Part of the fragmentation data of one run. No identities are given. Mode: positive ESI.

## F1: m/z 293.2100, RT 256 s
[
67.0548 : 24
79.0545 : 21
81.0701 : 53
93.0700 : 26
95.0856 : 35
107.0857 : 21
109.1014 : 24
121.1012 : 27
133.1016 : 20
151.1120 : 19
153.0918 : 18
167.1070 : 18
275.2010 : 37
293.2097 : 100
]

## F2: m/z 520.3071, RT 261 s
[
72.0813 : 5
86.0967 : 12
126.0225 : 6
148.0042 : 100
357.2405 : 4
395.2576 : 5
456.3100 : 18
502.2581 : 18
520.3110 : 62
]

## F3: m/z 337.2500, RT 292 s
[
81.0700 : 3
95.0851 : 3
145.1019 : 3
155.0854 : 3
159.1176 : 4
171.1170 : 3
183.1174 : 10
199.1485 : 4
209.1329 : 100
210.1358 : 14
223.1488 : 4
227.1435 : 58
228.1453 : 4
319.2436 : 57
]

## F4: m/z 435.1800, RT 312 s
[
55.9632 : 4
62.9822 : 29
71.9558 : 5
125.9359 : 32
126.8547 : 5
126.9440 : 9
138.9374 : 5
143.9037 : 5
175.0707 : 6
261.1073 : 8
261.1465 : 7
376.3909 : 6
415.6514 : 6
435.1798 : 100
]

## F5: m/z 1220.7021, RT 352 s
[
69.0703 : 3
81.0702 : 5
86.0967 : 32
95.0856 : 5
104.1072 : 4
146.9821 : 100
337.2741 : 23
359.2566 : 4
483.2493 : 34
542.3226 : 45
543.3265 : 4
]

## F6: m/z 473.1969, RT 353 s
[
91.9318 : 1
136.9311 : 5
154.9417 : 17
172.9527 : 35
190.9635 : 8
210.9680 : 22
228.9432 : 1
228.9787 : 26
246.9893 : 5
319.1950 : 31
337.2054 : 33
399.1583 : 4
455.1882 : 29
473.1990 : 100
]

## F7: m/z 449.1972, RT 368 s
[
94.8609 : 3
136.9311 : 8
154.9424 : 35
155.0113 : 3
172.9525 : 73
190.9632 : 26
210.9689 : 47
228.9787 : 39
246.9893 : 6
250.3021 : 4
355.0695 : 4
393.1710 : 5
431.1917 : 7
449.1987 : 100
]

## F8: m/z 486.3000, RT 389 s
[
104.1072 : 10
120.9662 : 5
145.9978 : 11
146.9814 : 9
172.9529 : 3
176.9926 : 44
363.2878 : 4
425.2422 : 11
443.2543 : 100
444.2538 : 4
486.2975 : 17
]

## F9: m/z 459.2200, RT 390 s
[
86.0968 : 4
95.8557 : 4
133.0510 : 4
136.9316 : 14
146.9819 : 22
154.9420 : 40
172.9526 : 100
190.9635 : 28
210.9690 : 11
228.9799 : 5
313.2749 : 7
343.9006 : 4
441.2064 : 29
459.2143 : 91
]

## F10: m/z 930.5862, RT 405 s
[
62.0605 : 27
71.0860 : 4
85.1016 : 3
86.0967 : 4
155.0107 : 4
310.3099 : 3
341.3059 : 100
342.3101 : 9
421.2710 : 4
464.3167 : 14
482.3254 : 11
]

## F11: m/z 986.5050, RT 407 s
[
120.9663 : 19
145.9980 : 5
195.0026 : 7
213.9405 : 5
215.9573 : 22
271.9825 : 43
341.3040 : 33
342.3092 : 12
443.2542 : 32
461.2647 : 100
462.2678 : 21
504.3071 : 74
505.3090 : 21
538.2426 : 6
]

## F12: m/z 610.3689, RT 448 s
[
55.9350 : 16
79.0545 : 33
90.9480 : 15
183.9821 : 9
184.0742 : 11
264.0807 : 11
284.1208 : 9
301.0896 : 11
304.8130 : 9
328.1142 : 9
330.1287 : 71
331.1301 : 10
332.1431 : 100
333.1487 : 12
]

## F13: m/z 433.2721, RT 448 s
[
67.0546 : 4
81.0701 : 4
83.0860 : 3
95.0858 : 8
112.9999 : 66
169.0264 : 100
170.0293 : 26
171.0301 : 3
]

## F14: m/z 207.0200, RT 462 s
[
115.9643 : 100
116.9725 : 6
133.9749 : 37
156.9910 : 6
165.9911 : 7
184.0019 : 13
]

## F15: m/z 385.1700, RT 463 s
[
131.0003 : 18
140.9848 : 25
143.0005 : 21
155.0005 : 20
169.0160 : 24
170.9953 : 20
174.9903 : 42
185.0112 : 22
189.0060 : 100
209.0109 : 19
211.0267 : 20
215.0206 : 17
223.0266 : 16
385.1684 : 68
]

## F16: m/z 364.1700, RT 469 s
[
132.9960 : 47
142.9804 : 46
156.9962 : 41
159.0116 : 42
168.9963 : 36
171.0117 : 60
176.9857 : 61
187.0065 : 47
191.0013 : 100
205.0168 : 43
213.0225 : 51
225.0223 : 48
227.0380 : 39
231.0329 : 84
]

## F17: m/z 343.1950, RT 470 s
[
56.9655 : 4
88.1150 : 3
136.9924 : 4
146.9779 : 4
180.9829 : 6
194.9987 : 34
209.8749 : 4
230.0421 : 5
231.0358 : 6
269.8968 : 5
297.8918 : 20
301.1169 : 4
321.2300 : 4
343.1953 : 100
]

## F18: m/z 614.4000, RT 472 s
[
55.9350 : 12
90.9477 : 10
151.9769 : 9
165.9717 : 9
183.9818 : 6
255.0685 : 7
275.0721 : 13
277.0883 : 16
278.0970 : 13
295.0988 : 10
330.1283 : 8
332.1427 : 19
334.1593 : 100
335.1646 : 10
]

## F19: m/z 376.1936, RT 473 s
[
112.0283 : 5
123.0443 : 5
255.0680 : 3
330.1649 : 4
331.1337 : 6
333.1507 : 17
334.1612 : 16
335.1670 : 100
336.1700 : 9
353.1780 : 3
]

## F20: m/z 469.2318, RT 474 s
[
57.0486 : 7
62.9822 : 17
121.0423 : 7
124.9378 : 15
156.9639 : 66
200.8013 : 8
260.3048 : 7
282.1587 : 7
437.2032 : 50
469.2324 : 100
]

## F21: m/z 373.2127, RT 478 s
[
55.9350 : 5
125.9610 : 5
129.1331 : 5
165.9722 : 5
225.0589 : 5
255.0679 : 5
277.0889 : 5
278.0963 : 9
295.0979 : 6
331.1391 : 7
332.1469 : 5
333.1510 : 22
334.1613 : 79
335.1671 : 100
]

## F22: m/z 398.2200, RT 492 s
[
115.9642 : 48
118.9677 : 31
118.9802 : 25
147.0120 : 31
160.9904 : 40
175.0061 : 52
176.9857 : 65
179.0014 : 40
191.0013 : 78
205.0171 : 26
315.1619 : 34
333.1734 : 100
334.1768 : 34
351.1849 : 43
]

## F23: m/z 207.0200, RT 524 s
[
115.9642 : 100
116.9722 : 6
133.9747 : 36
156.9908 : 6
165.9911 : 6
184.0017 : 11
]

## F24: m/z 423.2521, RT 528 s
[
113.0000 : 43
116.9721 : 35
131.0002 : 27
158.9953 : 35
169.0265 : 58
173.0108 : 50
174.9902 : 100
177.0061 : 36
187.0268 : 30
189.0059 : 84
203.0221 : 28
341.1986 : 42
359.2088 : 94
377.2208 : 29
]

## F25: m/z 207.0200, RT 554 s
[
113.9638 : 4
115.9642 : 100
116.9723 : 6
133.9748 : 38
156.9909 : 7
165.9911 : 7
184.0018 : 12
]

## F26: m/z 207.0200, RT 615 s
[
115.9643 : 100
116.9722 : 5
133.9749 : 39
156.9906 : 7
165.1137 : 4
165.9921 : 7
184.0017 : 14
]

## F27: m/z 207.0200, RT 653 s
[
115.9642 : 100
116.9721 : 7
133.9748 : 35
156.9911 : 7
165.9913 : 3
184.0015 : 12
]

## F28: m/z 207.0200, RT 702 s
[
115.9642 : 100
116.9722 : 7
133.9748 : 37
156.9908 : 7
165.1136 : 4
165.9914 : 5
184.0020 : 12
]

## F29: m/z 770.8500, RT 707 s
[
90.9768 : 48
158.9644 : 56
226.9519 : 100
294.9397 : 4
362.9267 : 19
430.9130 : 6
]

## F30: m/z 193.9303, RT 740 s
[
58.0657 : 17
107.0489 : 3
111.9687 : 8
113.9638 : 3
135.0443 : 58
141.9707 : 8
142.9786 : 3
170.9143 : 29
170.9733 : 13
188.9249 : 100
193.9305 : 61
]

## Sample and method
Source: Mus musculus
Instrument: Q Exactive
Extract: methanol-water (1:1)
Method: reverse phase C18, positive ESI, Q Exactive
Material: jejunum
Title: ABX 3D Mouse Plates 1-16
Accession: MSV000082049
